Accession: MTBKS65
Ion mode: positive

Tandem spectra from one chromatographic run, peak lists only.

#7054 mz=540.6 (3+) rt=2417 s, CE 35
mz: 281.6 302.3 312.4 373.5 400.0 407.5 433.3 489.4 497.8 512.3 517.2 522.4 523.4 640.5
Intensity: 79 39 51 40 51 35 38 45 49 92 98 100 73 66

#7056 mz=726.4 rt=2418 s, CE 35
mz: 377.3 413.5 431.4 452.2 466.4 512.3 541.6 562.2 608.3 609.3 652.3 667.3 685.4 708.2
Intensity: 6 9 7 5 13 11 6 20 49 100 8 7 42 37

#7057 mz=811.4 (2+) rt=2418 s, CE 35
mz: 665.8 666.5 680.2 681.1 722.8 736.7 737.6 788.3 789.1 793.3 1066.4 1164.5 1165.6 1222.6
Intensity: 5 11 48 9 11 100 27 14 8 7 6 10 14 8

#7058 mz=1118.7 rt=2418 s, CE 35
mz: 743.0 788.3 794.6 865.5 876.9 907.5 942.5 1000.7 1061.6 1091.7
Intensity: 59 45 50 15 55 100 39 79 19 25

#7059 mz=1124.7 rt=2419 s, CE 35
mz: 863.6 864.5 994.7 995.7 1037.6 1038.6 1065.7 1066.6 1095.6 1096.7 1105.6 1106.6
Intensity: 2 3 7 6 3 4 90 100 3 4 21 25

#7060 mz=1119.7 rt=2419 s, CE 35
mz: 548.3 739.3 754.3 833.7 940.6 963.8 1009.1 1061.7 1062.8 1069.4 1083.3 1087.3 1091.9 1101.5
Intensity: 44 27 26 32 33 42 28 67 37 27 96 63 100 58

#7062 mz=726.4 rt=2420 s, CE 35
mz: 413.1 562.8 577.6 604.4 607.3 608.3 609.3 612.9 640.8 651.4 655.0 677.3 685.2 708.5
Intensity: 9 9 13 6 6 45 100 22 6 10 6 10 8 10

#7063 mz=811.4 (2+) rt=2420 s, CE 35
mz: 665.8 666.5 680.1 680.9 723.1 736.7 737.6 788.1 793.2 794.0 1066.6 1164.5 1165.5 1222.5
Intensity: 6 11 56 9 9 100 22 15 7 8 6 13 12 7

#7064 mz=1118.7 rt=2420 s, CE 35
mz: 833.4 942.9 1091.7
Intensity: 100 26 95

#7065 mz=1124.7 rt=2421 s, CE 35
mz: 863.6 994.6 995.6 1037.6 1038.7 1065.7 1066.6 1095.6 1096.6 1105.7 1106.7
Intensity: 3 8 6 4 4 96 100 3 4 19 25

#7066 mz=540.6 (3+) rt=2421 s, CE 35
mz: 191.4 196.3 268.3 315.0 327.3 340.2 407.2 426.6 440.1 457.7 497.3 504.1 518.9 522.6
Intensity: 40 86 76 56 58 54 83 45 75 41 77 60 54 100

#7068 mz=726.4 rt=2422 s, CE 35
mz: 335.3 381.9 526.3 606.8 608.3 609.4 627.5 628.6 663.5 666.5 685.3 689.5 703.0 708.2
Intensity: 9 10 11 9 67 100 19 10 18 10 28 11 25 21

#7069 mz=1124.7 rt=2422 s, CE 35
mz: 994.6 995.6 1038.6 1065.6 1066.6 1096.6 1105.7 1106.6
Intensity: 4 8 4 37 100 3 10 24

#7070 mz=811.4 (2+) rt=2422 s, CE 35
mz: 666.1 680.1 681.0 722.7 736.6 737.5 788.1 793.4 801.8 1065.5 1066.5 1164.6 1165.5 1221.5
Intensity: 9 50 10 13 100 19 17 6 5 6 5 12 11 8

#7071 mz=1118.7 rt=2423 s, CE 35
mz: 374.2 624.5 696.1 795.6 896.3 946.9 961.6 962.7 1022.6 1027.1 1089.5
Intensity: 100 11 16 45 21 55 71 80 36 84 67

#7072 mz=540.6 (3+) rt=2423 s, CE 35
mz: 187.3 256.4 287.8 306.9 310.0 327.1 355.5 366.2 460.3 482.9 512.6 513.2 523.4 736.2
Intensity: 44 26 47 42 29 22 22 22 51 100 29 28 43 49

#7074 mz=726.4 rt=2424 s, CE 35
mz: 347.5 366.3 399.3 514.3 545.4 602.4 608.3 609.3 634.6 678.9 685.3 703.1 708.5 709.2
Intensity: 9 10 11 10 12 10 100 64 11 8 15 6 13 12

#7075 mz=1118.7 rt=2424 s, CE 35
mz: 681.6 708.6 710.6 809.7 810.9 890.9 918.8 1091.7
Intensity: 38 22 20 100 63 64 63 22

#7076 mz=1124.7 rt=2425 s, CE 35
mz: 994.6 995.7 1037.6 1038.7 1065.6 1066.6 1095.6 1096.7 1105.7 1106.6
Intensity: 5 6 2 3 65 100 2 3 14 24

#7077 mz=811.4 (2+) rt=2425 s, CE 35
mz: 665.8 666.5 680.2 681.0 723.0 736.5 737.1 788.2 793.6 1066.5 1164.5 1165.6 1221.6 1222.6
Intensity: 10 14 79 20 18 69 100 24 19 10 16 25 9 11

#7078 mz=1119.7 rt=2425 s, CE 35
mz: 485.1 667.3 777.6 781.7 863.7 906.3 963.3 1008.8 1013.7 1047.5 1083.2 1091.7 1092.6 1101.2
Intensity: 34 66 47 33 83 56 69 27 41 100 43 71 89 29

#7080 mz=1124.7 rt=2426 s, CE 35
mz: 863.6 864.6 994.6 995.6 1037.6 1038.8 1065.6 1066.6 1095.8 1096.7 1105.7 1106.7
Intensity: 2 2 7 8 3 4 76 100 3 4 18 24

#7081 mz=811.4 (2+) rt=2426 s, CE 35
mz: 666.1 679.8 680.5 722.7 736.6 737.5 788.1 801.7 1065.5 1066.5 1164.5 1165.6 1221.6 1222.6
Intensity: 13 27 34 15 100 21 17 8 8 6 16 12 6 5

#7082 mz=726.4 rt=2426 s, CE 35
mz: 392.4 415.4 435.2 458.2 474.2 555.8 608.3 609.4 669.5 679.3 685.5 690.2 703.3 707.5
Intensity: 10 13 11 18 10 11 70 100 12 19 48 20 54 13

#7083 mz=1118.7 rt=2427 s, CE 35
mz: 485.2 561.5 682.3 835.2 917.6 1061.9 1075.8 1100.6 1103.2
Intensity: 24 100 18 21 15 63 20 58 10

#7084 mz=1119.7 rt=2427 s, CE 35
mz: 346.3 447.1 515.5 527.4 599.2 649.3 726.5 763.4 777.5 962.7 1061.9 1075.1 1075.9 1091.8
Intensity: 25 40 60 71 55 77 50 29 23 19 100 23 31 39

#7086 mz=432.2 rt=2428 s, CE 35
mz: 415.0
Intensity: 100

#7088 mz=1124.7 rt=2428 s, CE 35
mz: 863.5 994.6 995.6 1037.7 1038.7 1065.7 1066.6 1095.6 1096.6 1105.7 1106.6
Intensity: 3 8 6 3 3 100 86 3 4 23 23

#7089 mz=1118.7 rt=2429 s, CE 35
mz: 833.2 877.2 892.1 973.9 978.5 1057.5 1061.6 1092.0
Intensity: 47 62 100 100 64 78 37 69

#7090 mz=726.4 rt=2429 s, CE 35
mz: 378.2 436.5 482.0 545.3 564.3 608.4 609.5 647.3 680.0 680.8 685.2 690.3 694.4 708.1
Intensity: 23 20 18 19 24 37 100 18 31 20 41 22 64 65

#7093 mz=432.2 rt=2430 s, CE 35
mz: 415.0
Intensity: 100

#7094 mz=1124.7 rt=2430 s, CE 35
mz: 863.6 898.6 994.6 995.6 1037.7 1038.6 1065.7 1066.6 1095.7 1096.7 1105.6 1106.6
Intensity: 2 2 7 6 3 3 100 77 3 3 21 19

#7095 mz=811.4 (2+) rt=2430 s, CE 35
mz: 666.1 679.8 680.6 722.6 736.4 737.0 787.8 788.6 793.3 801.8 1065.4 1164.5 1165.6 1221.6
Intensity: 17 34 56 17 73 100 10 22 10 8 8 20 19 9

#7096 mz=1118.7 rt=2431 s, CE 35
mz: 485.6 763.6 779.4 787.0 848.4 1059.6 1074.4 1082.7
Intensity: 71 25 24 40 71 78 48 100

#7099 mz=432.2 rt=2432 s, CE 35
mz: 415.0
Intensity: 100

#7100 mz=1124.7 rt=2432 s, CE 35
mz: 863.6 898.5 994.6 995.6 1037.7 1038.7 1065.6 1066.6 1095.7 1096.7 1105.7 1106.7
Intensity: 2 2 7 7 3 3 95 100 3 4 21 24

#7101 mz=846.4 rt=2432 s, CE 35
mz: 601.0 680.4 701.6 715.6 716.6 772.3 773.0 802.1 810.0 813.6 818.3 825.9 827.8 829.5
Intensity: 13 18 71 82 31 35 26 12 12 100 11 18 13 12

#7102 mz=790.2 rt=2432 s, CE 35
mz: 308.0 376.0 738.2 771.6
Intensity: 38 100 3 2

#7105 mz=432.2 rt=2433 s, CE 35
mz: 415.0
Intensity: 100

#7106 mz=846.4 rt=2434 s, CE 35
mz: 436.3 558.7 685.5 694.1 701.5 715.3 736.9 746.1 771.9 772.6 802.5 824.3 827.4 828.4
Intensity: 26 43 19 26 30 38 37 25 86 47 27 51 38 100

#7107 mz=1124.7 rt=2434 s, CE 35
mz: 863.5 994.6 995.6 1037.7 1038.7 1065.6 1066.6 1095.7 1096.6 1105.7 1106.6
Intensity: 3 7 7 3 4 100 94 3 4 26 24

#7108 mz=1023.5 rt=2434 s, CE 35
mz: 334.5 439.9 596.1 643.3 668.7 779.4 814.5 853.5 891.1 902.5 908.5 925.2 993.8 1005.6
Intensity: 15 28 35 15 20 32 16 26 100 18 15 16 14 33

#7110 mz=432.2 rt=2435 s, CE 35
mz: 414.5 415.2
Intensity: 14 100

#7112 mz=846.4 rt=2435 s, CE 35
mz: 475.5 572.9 601.6 626.2 680.3 701.3 707.4 715.5 732.8 737.2 771.7 772.9 813.6 828.6
Intensity: 18 16 17 31 27 16 28 58 24 17 100 66 73 72

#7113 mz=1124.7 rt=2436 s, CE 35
mz: 863.6 994.6 995.5 1037.6 1038.7 1065.7 1066.6 1095.7 1096.7 1105.7 1106.7
Intensity: 2 7 8 3 4 97 100 4 3 21 26

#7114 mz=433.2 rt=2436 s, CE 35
mz: 234.9 283.8 313.1 397.0 398.4 403.3 415.4 416.0
Intensity: 2 4 5 5 4 3 17 100

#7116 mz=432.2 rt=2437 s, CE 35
mz: 415.1
Intensity: 100

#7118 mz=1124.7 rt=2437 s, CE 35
mz: 863.5 864.5 994.6 995.6 1037.7 1038.6 1065.6 1066.7 1095.6 1096.6 1105.7 1106.6
Intensity: 2 2 6 7 3 4 97 100 2 3 21 25

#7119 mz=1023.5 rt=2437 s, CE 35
mz: 547.2 695.3 713.2 775.1 779.2 791.0 799.9 800.5 852.8 883.7 884.3 889.8 891.0 1005.3
Intensity: 12 14 30 7 58 9 53 10 50 7 8 46 100 32

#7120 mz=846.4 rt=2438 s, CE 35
mz: 523.5 587.5 701.8 715.5 759.0 760.3 771.9 772.7 801.7 805.9 814.0 823.3 828.7 837.8
Intensity: 29 14 41 100 18 23 80 23 16 22 28 32 30 16

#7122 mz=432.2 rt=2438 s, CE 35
mz: 415.1
Intensity: 100

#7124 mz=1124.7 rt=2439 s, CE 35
mz: 863.5 994.6 995.6 1037.7 1038.8 1065.7 1066.6 1095.6 1096.6 1105.7 1106.7
Intensity: 2 8 5 3 4 86 100 2 4 19 28

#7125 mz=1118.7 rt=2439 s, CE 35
mz: 490.0 775.1 833.5 1008.8 1074.7 1092.0
Intensity: 26 33 100 79 48 64

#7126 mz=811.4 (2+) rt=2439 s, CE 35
mz: 665.8 666.5 680.1 680.9 722.7 736.6 737.5 788.0 789.0 793.3 1065.5 1164.6 1165.6 1221.6
Intensity: 8 7 40 9 12 100 14 15 5 7 7 12 10 5

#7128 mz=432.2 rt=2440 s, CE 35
mz: 414.5 415.2
Intensity: 15 100

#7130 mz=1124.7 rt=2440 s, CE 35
mz: 864.5 949.7 994.5 995.6 1037.7 1038.7 1065.7 1066.7 1067.6 1096.7 1105.8 1106.7
Intensity: 3 2 5 7 2 4 62 100 2 4 16 23

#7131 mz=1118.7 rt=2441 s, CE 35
mz: 679.9 702.4 792.9 956.6 1050.5 1096.5 1100.5
Intensity: 9 20 34 16 35 100 13

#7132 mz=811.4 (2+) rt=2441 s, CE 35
mz: 666.2 679.8 680.5 722.8 736.7 737.5 787.9 788.6 794.1 801.8 1066.5 1164.6 1165.6 1222.6
Intensity: 13 16 45 14 100 24 8 13 7 5 6 12 13 6

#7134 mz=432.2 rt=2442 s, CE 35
mz: 283.8 295.3 386.4 396.1 413.7 414.6 415.3
Intensity: 4 2 2 4 2 33 100

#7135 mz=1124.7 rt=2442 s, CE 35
mz: 863.4 864.5 898.6 994.7 995.6 1037.7 1038.6 1065.6 1066.6 1095.6 1096.7 1105.7 1106.7
Intensity: 2 2 2 6 8 3 4 83 100 2 4 19 25

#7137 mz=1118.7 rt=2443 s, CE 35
mz: 487.6 514.4 666.0 762.5 776.2 779.5 962.5 1091.5
Intensity: 63 20 100 13 47 25 13 31

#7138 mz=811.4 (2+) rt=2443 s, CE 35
mz: 666.1 679.8 680.5 722.7 736.6 737.5 788.2 789.0 793.5 1065.5 1164.6 1165.6 1221.5 1222.6
Intensity: 12 25 31 11 100 12 19 5 9 5 14 10 7 5

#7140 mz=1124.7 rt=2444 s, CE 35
mz: 863.5 864.5 994.6 995.6 1037.6 1038.6 1065.7 1066.6 1095.7 1096.8 1105.7 1106.7
Intensity: 2 2 7 7 3 4 91 100 3 3 21 27

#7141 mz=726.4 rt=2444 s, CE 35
mz: 539.5 569.9 607.1 608.2 609.3 627.5 632.7 636.4 665.3 685.3 702.6 707.1 708.3 726.3
Intensity: 30 15 17 97 100 34 26 25 16 45 48 81 22 19

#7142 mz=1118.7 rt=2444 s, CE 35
mz: 666.4 820.0 887.6 955.5 1005.0 1090.5 1091.6
Intensity: 85 64 90 70 86 33 100

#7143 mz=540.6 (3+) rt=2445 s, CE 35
mz: 232.0 327.3 340.2 379.2 392.2 422.9 475.4 504.2 506.1 509.5 512.2 523.3 670.4 680.0
Intensity: 48 54 63 30 49 30 57 49 46 53 30 80 38 100

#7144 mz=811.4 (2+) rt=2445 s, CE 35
mz: 665.8 666.6 680.1 681.0 722.7 736.3 737.0 788.2 789.1 793.7 801.8 1065.4 1164.6 1165.6
Intensity: 10 14 81 14 21 90 100 31 8 18 9 12 25 17

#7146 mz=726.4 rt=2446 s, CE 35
mz: 319.3 414.1 560.4 608.4 609.3 612.3 614.3 627.4 685.5 690.0 703.2 707.5 708.5 710.2
Intensity: 10 11 11 15 100 12 12 22 20 9 15 16 24 34

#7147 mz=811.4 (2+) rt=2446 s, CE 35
mz: 666.1 680.1 680.9 722.7 736.6 737.5 787.8 788.6 793.2 794.0 1065.5 1164.5 1165.6 1221.5
Intensity: 11 48 7 18 100 22 8 13 8 6 8 11 13 7

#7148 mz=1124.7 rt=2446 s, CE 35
mz: 863.6 898.5 994.6 995.6 1037.7 1038.7 1065.7 1066.6 1095.7 1096.6 1105.7 1106.7
Intensity: 2 2 7 6 4 4 100 96 4 4 22 27

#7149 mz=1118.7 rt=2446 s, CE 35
mz: 811.5 1008.9 1072.1 1100.6
Intensity: 26 55 100 62

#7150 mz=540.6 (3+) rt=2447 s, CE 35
mz: 198.2 226.5 263.4 298.4 347.3 351.0 356.4 379.2 396.2 413.5 443.7 470.2 497.7 736.3
Intensity: 17 16 50 54 32 17 36 16 27 22 16 25 40 100

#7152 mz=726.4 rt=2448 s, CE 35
mz: 355.5 358.4 469.4 562.7 600.1 608.3 609.4 635.1 654.7 680.3 684.8 685.7 703.5 707.5
Intensity: 10 21 11 16 55 100 90 12 10 31 14 31 21 36

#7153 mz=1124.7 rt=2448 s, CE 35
mz: 863.5 994.5 995.7 1037.6 1038.7 1065.7 1066.7 1095.6 1096.7 1105.7 1106.7
Intensity: 2 8 6 4 3 100 91 3 3 22 23

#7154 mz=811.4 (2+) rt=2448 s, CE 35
mz: 666.1 679.9 680.5 722.7 736.6 737.5 788.2 793.2 794.0 1065.4 1066.5 1164.5 1165.5 1222.5
Intensity: 13 20 35 15 100 22 20 7 8 6 6 14 15 7

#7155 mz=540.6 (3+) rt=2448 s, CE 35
mz: 288.4 289.0 327.2 340.2 377.3 427.3 456.5 476.2 495.2 504.4 523.6 679.7 736.9 812.6
Intensity: 20 17 33 32 13 76 15 19 34 15 46 17 100 19

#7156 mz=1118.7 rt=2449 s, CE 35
mz: 459.2 488.0 491.5 663.6 671.3 747.5 775.7 781.4 867.4 889.7 909.6 918.6 971.8 1100.3
Intensity: 37 21 32 37 83 50 49 60 24 38 65 65 33 100

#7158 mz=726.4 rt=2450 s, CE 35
mz: 241.3 473.3 608.6 609.4 612.5 613.4 653.7 681.4 685.5 689.4 699.8 702.7 707.4 708.4
Intensity: 17 12 56 100 16 18 39 14 46 21 30 40 31 78

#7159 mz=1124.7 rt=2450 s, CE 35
mz: 863.6 994.6 995.7 1037.6 1038.6 1065.6 1066.6 1095.6 1096.7 1105.7 1106.7
Intensity: 2 7 7 4 4 96 100 3 3 26 23

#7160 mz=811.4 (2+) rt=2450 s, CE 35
mz: 666.2 680.1 680.9 722.4 723.2 736.6 737.5 788.2 789.0 793.3 1065.6 1164.6 1165.6 1221.5
Intensity: 11 52 12 8 6 100 24 20 6 6 7 16 12 6

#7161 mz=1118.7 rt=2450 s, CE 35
mz: 488.5 620.7 862.0 863.8 877.3 986.6 1100.5
Intensity: 41 13 65 80 85 82 100

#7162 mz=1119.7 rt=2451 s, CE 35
mz: 501.3 547.3 710.5 776.6 876.8 895.6 897.2 898.7 928.9 948.7 957.5 964.4 1009.3 1101.4
Intensity: 18 29 53 100 60 42 57 28 90 49 51 23 79 94

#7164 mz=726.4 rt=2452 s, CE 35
mz: 397.3 404.2 448.7 524.2 578.5 608.3 609.3 628.2 685.4 692.7 695.3 707.4 708.2 708.8
Intensity: 18 10 13 11 23 100 81 9 13 22 28 26 35 17

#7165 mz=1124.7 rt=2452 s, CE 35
mz: 863.5 994.6 995.7 1037.7 1038.7 1065.7 1066.6 1095.6 1096.7 1105.6 1106.6
Intensity: 2 8 6 3 4 100 91 4 4 23 22

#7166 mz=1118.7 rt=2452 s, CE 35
mz: 363.2 372.1 666.3 810.4 916.3 919.5 1005.8 1006.6 1021.9 1076.0
Intensity: 42 52 41 56 38 38 100 24 41 41

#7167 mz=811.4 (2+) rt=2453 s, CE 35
mz: 666.1 680.2 681.0 722.8 736.7 737.5 788.2 789.0 793.6 801.7 1066.5 1164.5 1165.6 1222.6
Intensity: 14 54 9 13 100 20 22 6 10 6 6 14 14 6

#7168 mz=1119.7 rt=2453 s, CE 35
mz: 650.5 745.6 749.9 777.7 829.7 852.1 916.1 932.3 946.4 974.0 1005.9 1034.5 1061.4 1091.7
Intensity: 30 58 30 33 10 16 23 38 15 18 16 16 48 100

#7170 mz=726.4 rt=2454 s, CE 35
mz: 356.2 469.3 476.1 487.9 604.5 608.2 609.3 628.5 685.6 703.0 704.3 707.3 708.3 726.4
Intensity: 20 8 15 8 21 49 100 25 36 8 14 20 23 19

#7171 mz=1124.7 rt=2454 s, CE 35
mz: 994.6 995.7 1037.6 1038.7 1065.6 1066.6 1095.6 1096.7 1105.7 1106.6
Intensity: 5 6 2 4 67 100 2 3 16 23

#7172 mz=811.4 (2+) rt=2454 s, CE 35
mz: 666.2 680.1 681.1 722.7 736.4 737.0 787.8 788.5 793.2 801.8 1065.4 1164.6 1165.6 1222.6
Intensity: 21 83 19 18 74 100 9 22 11 10 13 24 22 9

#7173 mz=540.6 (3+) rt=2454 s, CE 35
mz: 207.0 280.1 307.5 325.3 327.3 345.3 364.3 375.2 410.4 433.2 450.3 509.9 523.0 736.3
Intensity: 25 26 59 30 29 31 23 57 28 26 33 52 45 100
